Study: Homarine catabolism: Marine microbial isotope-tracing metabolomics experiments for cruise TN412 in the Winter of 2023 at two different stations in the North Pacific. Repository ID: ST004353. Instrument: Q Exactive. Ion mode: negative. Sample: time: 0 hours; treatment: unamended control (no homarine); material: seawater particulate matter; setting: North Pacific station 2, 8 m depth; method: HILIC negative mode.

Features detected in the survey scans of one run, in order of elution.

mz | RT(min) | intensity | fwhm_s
167.020 | 10.96 | 1.3e5 | 9
87.008 | 10.97 | 1.1e5 | 69
191.056 | 10.97 | 1.1e5 | 9
61.017 | 10.99 | 4.5e4 | 12
76.987 | 11.02 | 1.2e5 | 5
80.024 | 11.02 | 8.3e4 | 16
203.056 | 11.10 | 5.2e4 | 11
68.995 | 11.10 | 5.1e4 | 37
108.919 | 11.10 | 4.8e4 | 15
112.998 | 11.12 | 1.0e5 | 48
123.948 | 11.12 | 6.5e4 | 19
125.945 | 11.12 | 6.2e4 | 15
112.984 | 11.13 | 1.5e5 | 45
836.009 | 11.13 | 4.4e4 | 11
303.980 | 11.15 | 4.6e4 | 14
140.975 | 11.16 | 2.5e5 | 20
87.971 | 11.16 | 2.3e5 | 18
197.973 | 11.16 | 1.1e5 | 15
142.972 | 11.18 | 2.5e5 | 17
184.007 | 11.18 | 2.2e5 | 51
195.976 | 11.18 | 2.1e5 | 13
89.969 | 11.18 | 1.8e5 | 18
193.979 | 11.18 | 1.6e5 | 15
179.056 | 11.18 | 1.3e5 | 10
144.969 | 11.18 | 8.4e4 | 14
63.991 | 11.18 | 5.9e4 | 28
328.484 | 11.18 | 5.3e4 | 11
301.983 | 11.18 | 4.9e4 | 13
74.939 | 11.20 | 2.5e5 | 21
117.018 | 11.24 | 1.6e5 | 26
126.903 | 11.24 | 1.5e5 | 42
286.107 | 11.26 | 1.7e5 | 8
236.114 | 11.26 | 1.2e5 | 8
146.866 | 11.27 | 4.8e5 | 20
148.863 | 11.27 | 1.8e5 | 10
288.103 | 11.27 | 4.7e4 | 8
144.869 | 11.29 | 5.0e5 | 27
134.883 | 11.29 | 4.7e5 | 5
110.925 | 11.29 | 3.7e5 | 18
88.003 | 11.29 | 1.8e5 | 40
118.050 | 11.29 | 1.3e5 | 6
286.912 | 11.29 | 6.4e4 | 5
154.880 | 11.29 | 5.1e4 | 5
91.029 | 11.31 | 5.0e5 | 13
74.993 | 11.31 | 3.8e5 | 4
122.035 | 11.31 | 2.9e5 | 20
208.934 | 11.31 | 2.3e5 | 5
92.959 | 11.31 | 1.8e5 | 7
150.886 | 11.31 | 1.5e5 | 5
159.905 | 11.31 | 1.5e5 | 4
268.801 | 11.31 | 1.5e5 | 4
152.883 | 11.31 | 1.4e5 | 5
61.001 | 11.31 | 1.4e5 | 11
266.804 | 11.31 | 1.0e5 | 3
108.936 | 11.31 | 9.0e4 | 10
114.919 | 11.31 | 8.0e4 | 40
270.798 | 11.31 | 7.1e4 | 5
76.958 | 11.31 | 7.1e4 | 11
210.931 | 11.31 | 6.8e4 | 5
210.842 | 11.31 | 6.7e4 | 4
191.093 | 11.31 | 6.7e4 | 7
94.956 | 11.31 | 6.6e4 | 8
137.046 | 11.31 | 5.9e4 | 9
72.992 | 11.31 | 5.8e4 | 29
90.970 | 11.32 | 4.0e5 | 4
74.961 | 11.32 | 2.3e5 | 9
182.929 | 11.32 | 1.8e5 | 3
215.033 | 11.32 | 1.2e5 | 7
135.894 | 11.32 | 7.7e4 | 6
162.838 | 11.32 | 5.8e4 | 6
217.030 | 11.32 | 4.3e4 | 8
168.836 | 11.34 | 3.1e5 | 6
172.830 | 11.34 | 2.6e5 | 6
174.828 | 11.34 | 1.4e5 | 4
160.841 | 11.34 | 1.1e5 | 5
119.946 | 11.34 | 1.1e5 | 6
132.867 | 11.34 | 6.3e4 | 8
61.998 | 11.34 | 6.3e4 | 8
176.825 | 11.34 | 4.6e4 | 6
197.807 | 11.34 | 4.6e4 | 8
115.003 | 11.35 | 4.9e5 | 5
200.921 | 11.35 | 4.5e4 | 6
87.044 | 11.37 | 2.1e5 | 8
100.984 | 11.37 | 2.1e5 | 6
85.028 | 11.38 | 1.7e5 | 11
198.924 | 11.38 | 6.9e4 | 11
169.051 | 11.38 | 4.6e4 | 24
129.018 | 11.40 | 5.1e5 | 9
115.039 | 11.40 | 6.8e4 | 21
246.898 | 11.40 | 4.3e4 | 11
122.035 | 11.41 | 1.6e5 | 4
180.926 | 11.44 | 6.7e4 | 13
154.061 | 11.48 | 8.1e4 | 23
243.099 | 11.48 | 6.7e4 | 19
238.949 | 11.48 | 4.9e4 | 13
286.923 | 11.48 | 4.9e4 | 8
61.115 | 11.49 | 1.1e5 | 15
286.891 | 11.51 | 4.4e4 | 12
68.013 | 11.52 | 5.1e5 | 11
66.009 | 11.52 | 3.1e5 | 10
122.967 | 11.52 | 1.6e5 | 22
135.067 | 11.52 | 8.2e4 | 25
138.030 | 11.52 | 7.1e4 | 21
123.019 | 11.52 | 6.4e4 | 25
132.019 | 11.52 | 5.8e4 | 10
61.027 | 11.52 | 5.7e4 | 23
116.034 | 11.52 | 5.2e4 | 15
211.912 | 11.52 | 4.8e4 | 19
146.054 | 11.52 | 4.8e4 | 42
61.017 | 11.54 | 4.3e5 | 5
84.027 | 11.54 | 5.6e4 | 11
95.975 | 11.56 | 1.0e5 | 24
88.039 | 11.57 | 1.8e5 | 11
122.035 | 11.59 | 3.1e5 | 10
69.008 | 11.59 | 1.6e5 | 7
79.956 | 11.59 | 1.0e5 | 11
94.004 | 11.59 | 8.6e4 | 8
76.003 | 11.59 | 5.3e4 | 23
115.014 | 11.59 | 4.8e4 | 8
197.022 | 11.62 | 7.0e4 | 13
95.979 | 11.63 | 3.0e5 | 7
177.078 | 11.63 | 1.5e5 | 19
165.040 | 11.63 | 1.3e5 | 11
256.096 | 11.63 | 6.7e4 | 12
151.050 | 11.63 | 5.5e4 | 33
127.025 | 11.63 | 5.0e4 | 6
130.027 | 11.63 | 4.9e4 | 10
178.062 | 11.63 | 4.6e4 | 23
171.006 | 11.65 | 2.5e5 | 11
318.096 | 11.65 | 2.1e5 | 6
78.958 | 11.65 | 4.6e4 | 7
129.055 | 11.66 | 4.8e4 | 13
61.017 | 11.68 | 2.3e5 | 6
154.947 | 11.69 | 4.7e5 | 12
95.979 | 11.69 | 4.1e5 | 11
116.928 | 11.69 | 1.9e5 | 172
173.957 | 11.69 | 1.2e5 | 12
210.931 | 11.69 | 8.0e4 | 12
71.013 | 11.71 | 3.3e5 | 11
174.954 | 11.71 | 8.2e4 | 9
155.946 | 11.71 | 5.7e4 | 10
96.976 | 11.73 | 3.2e5 | 18
166.054 | 11.73 | 3.1e5 | 203
208.934 | 11.73 | 1.8e5 | 11
178.036 | 11.73 | 1.0e5 | 10
194.906 | 11.73 | 9.8e4 | 17
232.925 | 11.73 | 9.7e4 | 8
237.124 | 11.73 | 7.4e4 | 106
170.996 | 11.73 | 4.7e4 | 12
108.019 | 11.74 | 1.9e5 | 32
134.960 | 11.74 | 7.5e4 | 17
78.966 | 11.74 | 7.1e4 | 16
77.968 | 11.74 | 7.0e4 | 13
134.035 | 11.76 | 3.7e5 | 23
91.021 | 11.76 | 2.4e5 | 219
198.078 | 11.76 | 1.3e5 | 11
164.046 | 11.76 | 9.8e4 | 15
203.093 | 11.76 | 7.7e4 | 17
108.039 | 11.76 | 7.3e4 | 24
225.089 | 11.76 | 6.1e4 | 31
115.029 | 11.76 | 6.0e4 | 33
151.062 | 11.76 | 5.1e4 | 15
61.001 | 11.77 | 3.3e5 | 33
117.045 | 11.79 | 4.5e4 | 35
205.072 | 11.80 | 1.4e5 | 18
280.906 | 11.80 | 7.0e4 | 75
144.975 | 11.80 | 6.3e4 | 79
131.035 | 11.82 | 4.1e5 | 23
90.009 | 11.82 | 3.3e5 | 13
157.051 | 11.82 | 3.0e5 | 35
161.046 | 11.82 | 1.2e5 | 7
119.060 | 11.82 | 1.1e5 | 7
228.089 | 11.82 | 7.3e4 | 24
117.020 | 11.82 | 5.4e4 | 28
92.024 | 11.83 | 5.1e5 | 12
120.056 | 11.83 | 5.0e5 | 26
105.045 | 11.83 | 4.8e5 | 24
121.051 | 11.83 | 4.4e5 | 25
122.035 | 11.83 | 3.2e5 | 10
171.067 | 11.83 | 2.9e5 | 14
121.040 | 11.83 | 1.5e5 | 24
97.040 | 11.83 | 1.4e5 | 31
149.046 | 11.83 | 1.4e5 | 12
116.024 | 11.83 | 1.4e5 | 6
172.062 | 11.83 | 1.4e5 | 23
96.056 | 11.83 | 1.4e5 | 18
146.072 | 11.83 | 1.3e5 | 6
202.073 | 11.83 | 1.2e5 | 19
108.056 | 11.83 | 1.1e5 | 26
133.040 | 11.83 | 1.0e5 | 14
146.035 | 11.83 | 9.1e4 | 18
201.078 | 11.83 | 8.3e4 | 7
166.062 | 11.83 | 7.7e4 | 6
139.050 | 11.83 | 7.4e4 | 22
162.078 | 11.83 | 6.7e4 | 49
183.067 | 11.83 | 6.1e4 | 20
107.037 | 11.83 | 6.0e4 | 23
142.040 | 11.83 | 5.8e4 | 7
204.089 | 11.83 | 5.5e4 | 11
95.060 | 11.83 | 5.3e4 | 12
135.030 | 11.83 | 4.8e4 | 8
169.051 | 11.83 | 4.6e4 | 18
211.037 | 11.87 | 8.8e4 | 9
280.104 | 11.88 | 5.0e4 | 11
289.897 | 11.88 | 4.4e4 | 13
80.964 | 11.90 | 4.0e5 | 178
100.985 | 11.90 | 3.0e5 | 167
283.265 | 11.91 | 9.7e4 | 125
267.072 | 11.93 | 4.7e5 | 11
145.061 | 11.93 | 3.3e5 | 11
195.051 | 11.93 | 5.8e4 | 8
289.054 | 11.93 | 4.4e4 | 5
122.035 | 11.94 | 2.7e5 | 6
117.091 | 11.94 | 8.0e4 | 47
167.043 | 11.96 | 4.3e4 | 8
76.969 | 11.99 | 4.9e5 | 54
61.004 | 11.99 | 5.0e4 | 32
214.081 | 12.00 | 1.5e5 | 218
80.011 | 12.00 | 1.1e5 | 89
312.902 | 12.00 | 1.0e5 | 51
61.036 | 12.00 | 6.5e4 | 31
61.027 | 12.00 | 6.0e4 | 29
283.638 | 12.00 | 4.2e4 | 213
68.013 | 12.02 | 4.8e5 | 28
87.044 | 12.02 | 3.2e5 | 94
122.035 | 12.02 | 2.8e5 | 5
131.045 | 12.02 | 1.7e5 | 10
100.003 | 12.02 | 5.1e4 | 11
256.911 | 12.02 | 4.7e4 | 38
286.923 | 12.02 | 4.3e4 | 24
92.024 | 12.04 | 3.5e5 | 7
418.867 | 12.04 | 4.4e4 | 35
112.039 | 12.04 | 4.3e4 | 27
61.017 | 12.05 | 3.9e5 | 6
162.959 | 12.05 | 2.0e5 | 61
188.939 | 12.05 | 1.5e5 | 69
211.912 | 12.05 | 6.8e4 | 8
304.921 | 12.05 | 5.3e4 | 30
61.017 | 12.07 | 3.4e5 | 5
249.977 | 12.07 | 2.2e5 | 221
246.930 | 12.07 | 1.9e5 | 58
228.932 | 12.07 | 1.7e5 | 72
294.904 | 12.07 | 7.5e4 | 50
61.005 | 12.07 | 5.4e4 | 9
193.073 | 12.07 | 4.9e4 | 17
333.880 | 12.07 | 4.9e4 | 6
378.874 | 12.07 | 4.3e4 | 40
210.059 | 12.08 | 6.9e4 | 35
394.851 | 12.11 | 4.8e4 | 45
166.022 | 12.13 | 1.1e5 | 15
236.915 | 12.13 | 4.3e4 | 6
400.868 | 12.14 | 5.3e4 | 22
61.001 | 12.16 | 2.5e5 | 8
206.937 | 12.16 | 4.8e4 | 38
289.897 | 12.17 | 5.4e4 | 24
141.001 | 12.19 | 9.0e4 | 109
334.897 | 12.19 | 5.9e4 | 42
61.036 | 12.21 | 5.3e4 | 23
363.091 | 12.22 | 6.6e4 | 14
328.880 | 12.22 | 5.5e4 | 51
61.027 | 12.24 | 7.6e4 | 40
346.056 | 12.27 | 6.7e4 | 18
137.940 | 12.27 | 4.4e4 | 29
346.877 | 12.29 | 5.3e4 | 22
148.062 | 12.29 | 5.1e4 | 6
151.050 | 12.29 | 4.7e4 | 12
227.915 | 12.30 | 4.5e4 | 15
412.850 | 12.32 | 4.8e4 | 9
137.035 | 12.33 | 1.1e5 | 23
123.019 | 12.33 | 6.0e4 | 12
135.030 | 12.33 | 5.8e4 | 5
204.089 | 12.33 | 5.7e4 | 7
137.046 | 12.33 | 5.0e4 | 5
136.051 | 12.35 | 4.7e5 | 8
122.035 | 12.35 | 3.0e5 | 8
138.066 | 12.35 | 1.7e5 | 8
108.019 | 12.35 | 1.7e5 | 5
125.035 | 12.35 | 1.4e5 | 8
76.987 | 12.35 | 1.3e5 | 8
152.046 | 12.35 | 1.2e5 | 5
161.083 | 12.35 | 1.1e5 | 4
104.024 | 12.35 | 7.4e4 | 8
100.039 | 12.35 | 7.3e4 | 7
150.030 | 12.35 | 6.5e4 | 8
205.073 | 12.35 | 5.1e4 | 7
182.955 | 12.35 | 5.0e4 | 20
84.027 | 12.35 | 5.0e4 | 14
72.008 | 12.35 | 4.9e4 | 21
94.040 | 12.35 | 4.8e4 | 14
166.957 | 12.36 | 7.2e4 | 78
61.004 | 12.36 | 5.7e4 | 10
104.034 | 12.39 | 4.0e5 | 12
61.017 | 12.39 | 2.7e5 | 8
61.001 | 12.41 | 3.6e5 | 68
122.967 | 12.41 | 1.9e5 | 54
61.017 | 12.43 | 3.8e5 | 5
74.024 | 12.46 | 3.5e5 | 12
188.057 | 12.46 | 7.8e4 | 12
72.992 | 12.47 | 4.5e4 | 11
174.889 | 12.47 | 4.4e4 | 8
115.003 | 12.47 | 4.4e4 | 13
214.048 | 12.49 | 1.4e5 | 11
122.035 | 12.51 | 2.8e5 | 12
61.036 | 12.52 | 5.4e4 | 9
205.159 | 12.54 | 7.2e4 | 117
148.112 | 12.54 | 5.2e4 | 61
199.062 | 12.57 | 4.4e4 | 16
239.105 | 12.57 | 4.4e4 | 28
331.983 | 12.58 | 5.1e4 | 16
291.991 | 12.60 | 8.5e4 | 14
313.985 | 12.60 | 5.7e4 | 17
101.060 | 12.61 | 1.5e5 | 176
186.025 | 12.61 | 1.4e5 | 13
176.082 | 12.61 | 5.0e4 | 46
61.001 | 12.63 | 1.9e5 | 6
241.996 | 12.63 | 4.3e4 | 12
168.027 | 12.66 | 4.8e5 | 12
315.081 | 12.66 | 8.4e4 | 6
202.003 | 12.66 | 7.7e4 | 10
337.063 | 12.66 | 6.4e4 | 10
208.020 | 12.67 | 1.2e5 | 12
273.992 | 12.67 | 8.1e4 | 13
84.008 | 12.67 | 8.0e4 | 48
131.082 | 12.67 | 7.2e4 | 10
359.045 | 12.67 | 5.6e4 | 10
226.018 | 12.69 | 1.1e5 | 12
172.070 | 12.71 | 4.3e4 | 13
174.088 | 12.72 | 5.9e4 | 12
84.027 | 12.72 | 4.8e4 | 8
107.037 | 12.74 | 6.3e4 | 52
215.010 | 12.74 | 5.5e4 | 95
138.066 | 12.75 | 1.5e5 | 28
318.059 | 12.75 | 1.5e5 | 12
181.014 | 12.75 | 9.0e4 | 11
78.958 | 12.77 | 4.3e4 | 9
134.035 | 12.78 | 3.6e5 | 45
107.024 | 12.78 | 2.7e5 | 35
110.035 | 12.78 | 2.7e5 | 18
76.987 | 12.78 | 1.5e5 | 10
125.035 | 12.78 | 1.5e5 | 45
161.046 | 12.78 | 1.3e5 | 116
339.037 | 12.78 | 1.1e5 | 8
146.035 | 12.78 | 8.3e4 | 17
361.019 | 12.78 | 5.9e4 | 11
61.002 | 12.80 | 2.7e5 | 5
61.004 | 12.80 | 6.8e4 | 16
319.051 | 12.80 | 6.7e4 | 12
138.019 | 12.80 | 5.3e4 | 36
112.985 | 12.80 | 5.1e4 | 20
239.923 | 12.83 | 4.6e4 | 10
185.083 | 12.86 | 6.9e4 | 25
176.057 | 12.86 | 4.7e4 | 12
184.062 | 12.88 | 8.4e4 | 9
88.039 | 12.88 | 6.9e4 | 13
61.017 | 12.89 | 2.6e5 | 12
93.008 | 12.89 | 2.2e5 | 24
187.062 | 12.89 | 1.3e5 | 28
119.060 | 12.89 | 9.7e4 | 6
160.062 | 12.89 | 8.4e4 | 17
210.078 | 12.89 | 7.7e4 | 13
169.051 | 12.89 | 7.5e4 | 7
196.062 | 12.89 | 6.8e4 | 12
211.074 | 12.89 | 5.4e4 | 11
176.046 | 12.89 | 4.6e4 | 19
132.029 | 12.91 | 4.5e5 | 12
117.020 | 12.91 | 6.9e4 | 11
147.056 | 12.91 | 4.7e4 | 28
154.011 | 12.92 | 8.3e4 | 10
182.955 | 12.97 | 5.2e4 | 87
247.912 | 13.03 | 7.1e4 | 29
300.894 | 13.03 | 5.2e4 | 22
133.984 | 13.03 | 5.0e4 | 21
61.002 | 13.05 | 1.7e5 | 7
181.958 | 13.08 | 4.4e4 | 30
61.017 | 13.10 | 4.3e5 | 18
61.027 | 13.10 | 5.5e4 | 13
301.905 | 13.10 | 5.2e4 | 22
212.236 | 13.11 | 4.8e4 | 25
183.067 | 13.14 | 9.1e4 | 13
162.078 | 13.14 | 8.9e4 | 4
333.880 | 13.14 | 6.3e4 | 31
159.030 | 13.14 | 5.2e4 | 30
239.105 | 13.14 | 4.6e4 | 23
129.091 | 13.16 | 7.4e4 | 79
171.006 | 13.17 | 8.8e4 | 12
236.915 | 13.17 | 5.1e4 | 9
328.880 | 13.19 | 6.3e4 | 78
97.003 | 13.21 | 4.6e4 | 15
180.077 | 13.21 | 4.5e4 | 36
104.024 | 13.22 | 9.8e4 | 27
84.027 | 13.22 | 5.2e4 | 44
292.906 | 13.22 | 5.2e4 | 25
73.016 | 13.22 | 4.4e4 | 41
84.044 | 13.24 | 5.1e4 | 85
248.922 | 13.24 | 4.6e4 | 8
110.043 | 13.25 | 9.9e4 | 56
352.895 | 13.25 | 5.3e4 | 46
82.040 | 13.27 | 5.1e5 | 66
134.035 | 13.27 | 4.4e5 | 14
107.043 | 13.27 | 4.3e5 | 75
